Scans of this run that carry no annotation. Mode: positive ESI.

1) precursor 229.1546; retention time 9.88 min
strong (>30%): 229.1533 70.0651
medium (5-30%): 142.0866 58.0652 96.0810 60.0812
weak (<5%): 114.0557 68.0491 124.0762 114.0911

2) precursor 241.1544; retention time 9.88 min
strong (>30%): 241.1533 58.0653
medium (5-30%): 84.0804 70.0651 196.0960
weak (<5%): 128.1072 98.0961 168.1010 144.1013 114.0553 126.0554

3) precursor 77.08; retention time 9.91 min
strong (>30%): 59.0688 60.0766
medium (5-30%): 77.0789 60.0700

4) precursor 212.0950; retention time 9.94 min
strong (>30%): 212.0960
medium (5-30%): 58.0653 72.0806 123.0110 90.0914
weak (<5%): 168.0701 88.0755 59.0494 108.0443 70.0650 53.0023 167.1543 141.1387 126.0555 87.0442 84.0810 141.0211 96.0810 97.0757 171.1136 126.1280 170.8698 194.0805

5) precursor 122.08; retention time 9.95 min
strong (>30%): 61.0399 62.0431 62.0371
medium (5-30%): 58.0653

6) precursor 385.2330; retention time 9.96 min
strong (>30%): 118.0860
medium (5-30%): 58.0652 59.0732

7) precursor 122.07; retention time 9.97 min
strong (>30%): 61.0399 62.0431 62.0371
medium (5-30%): 58.0652

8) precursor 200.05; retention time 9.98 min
strong (>30%): 56.9652 135.0081 116.9969
medium (5-30%): 177.0289 153.0184 98.9868 158.0230
weak (<5%): 182.0760 69.0700 191.7978 149.0679

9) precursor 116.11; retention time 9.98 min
strong (>30%): 72.0806
medium (5-30%): 73.0840 56.0578 75.0999 55.0547 116.1067
weak (<5%): 74.0964 70.0650 71.0685 88.0213 98.0961 98.0602 104.0561

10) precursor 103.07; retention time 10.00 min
strong (>30%): 61.0399 62.0431
medium (5-30%): 62.0371

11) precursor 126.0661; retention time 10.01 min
strong (>30%): 126.0662 109.0397
medium (5-30%): 95.0241
weak (<5%): 81.0447 69.0449 94.0399 82.0286 54.0342 56.0498 67.0294 110.0346

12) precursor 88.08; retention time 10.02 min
strong (>30%): 70.0651
medium (5-30%): 60.0810
weak (<5%): 53.0386

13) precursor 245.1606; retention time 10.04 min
strong (>30%): 245.1596 70.0651 71.0602
medium (5-30%): 158.0813 115.0871 175.1076 214.1195 116.0713 71.0493 157.0964 72.0805 203.1493 74.0234 112.0758
weak (<5%): 114.0912 57.0447 127.0860 60.0443 158.1286 88.0871 88.0754 172.1072

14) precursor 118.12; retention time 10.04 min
strong (>30%): 58.0653 59.0732 72.0806

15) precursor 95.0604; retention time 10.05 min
strong (>30%): 53.9979 95.0602 54.0344
medium (5-30%): 68.0497

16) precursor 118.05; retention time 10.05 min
strong (>30%): 58.0655 59.0731 72.0810

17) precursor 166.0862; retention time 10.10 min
strong (>30%): 166.0853 120.0804 121.0888
medium (5-30%): 124.0868 118.0860 125.0467 103.0536
weak (<5%): 151.0625 134.0596 73.0644 93.0453

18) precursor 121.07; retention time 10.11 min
strong (>30%): 61.0397
medium (5-30%): 118.0856
weak (<5%): 114.0668 74.0963

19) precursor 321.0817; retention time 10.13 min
strong (>30%): 145.0493 99.0439
medium (5-30%): 204.1361 127.0386 85.0285 71.0492 95.0126 141.0179
weak (<5%): 158.1285 71.0129 138.0555 105.8478 178.2301 193.9573 71.0600 131.0334

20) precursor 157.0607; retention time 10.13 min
strong (>30%): 111.0554 82.0526 83.0601 157.0609
weak (<5%): 81.0446

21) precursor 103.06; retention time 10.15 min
strong (>30%): 61.0397 62.0434 62.0369

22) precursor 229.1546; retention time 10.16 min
strong (>30%): 229.1535 70.0651
medium (5-30%): 142.0867 58.0653 96.0812 60.0811
weak (<5%): 114.0556 68.0497 114.0912 59.0731 116.0700

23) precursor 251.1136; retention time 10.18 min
strong (>30%): 138.0553
medium (5-30%): 110.0597 94.0648 59.0494
weak (<5%): 65.0387 96.0444

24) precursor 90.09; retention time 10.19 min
strong (>30%): 72.0806 90.0914
medium (5-30%): 70.0651

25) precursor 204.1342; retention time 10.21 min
strong (>30%): 204.1359 71.0494 71.0602
medium (5-30%): 158.1285 57.0449 134.0817 85.0287
weak (<5%): 70.0650 88.0754 99.0438 117.0547 173.0924 88.0871 138.0556 126.0555 144.0653 127.0860

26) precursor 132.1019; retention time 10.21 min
strong (>30%): 87.0442 132.1026 114.0911
medium (5-30%): 69.0336 71.0492
weak (<5%): 86.0961

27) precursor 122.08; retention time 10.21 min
strong (>30%): 61.0398 62.0431 62.0371

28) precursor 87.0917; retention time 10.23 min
strong (>30%): 70.0651
medium (5-30%): 87.0920 53.0389
weak (<5%): 58.0651 59.8999

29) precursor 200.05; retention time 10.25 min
strong (>30%): 56.9652 135.0080 116.9967
medium (5-30%): 177.0311 153.0184 154.0977 158.0249
weak (<5%): 159.0187 111.1165 70.0733 177.0154 86.9134 56.0347 71.9518

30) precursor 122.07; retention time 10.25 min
strong (>30%): 61.0398 62.0430 62.0370
medium (5-30%): 58.0655
weak (<5%): 95.0601

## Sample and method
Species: Homo sapiens
Acquired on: Q Exactive
Preparation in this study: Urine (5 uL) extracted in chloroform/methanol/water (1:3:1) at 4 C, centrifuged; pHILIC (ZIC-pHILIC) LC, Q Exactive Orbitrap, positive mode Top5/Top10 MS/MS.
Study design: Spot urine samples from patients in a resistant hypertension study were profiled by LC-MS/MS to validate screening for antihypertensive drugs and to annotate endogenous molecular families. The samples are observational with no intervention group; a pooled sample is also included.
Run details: smoking: ExSmoker; method: pHILIC, Q Exactive, positive mode MS/MS; clinical group: resistant hypertension patients; extract: chloroform/methanol/water (1:3:1); material: urine
Dataset: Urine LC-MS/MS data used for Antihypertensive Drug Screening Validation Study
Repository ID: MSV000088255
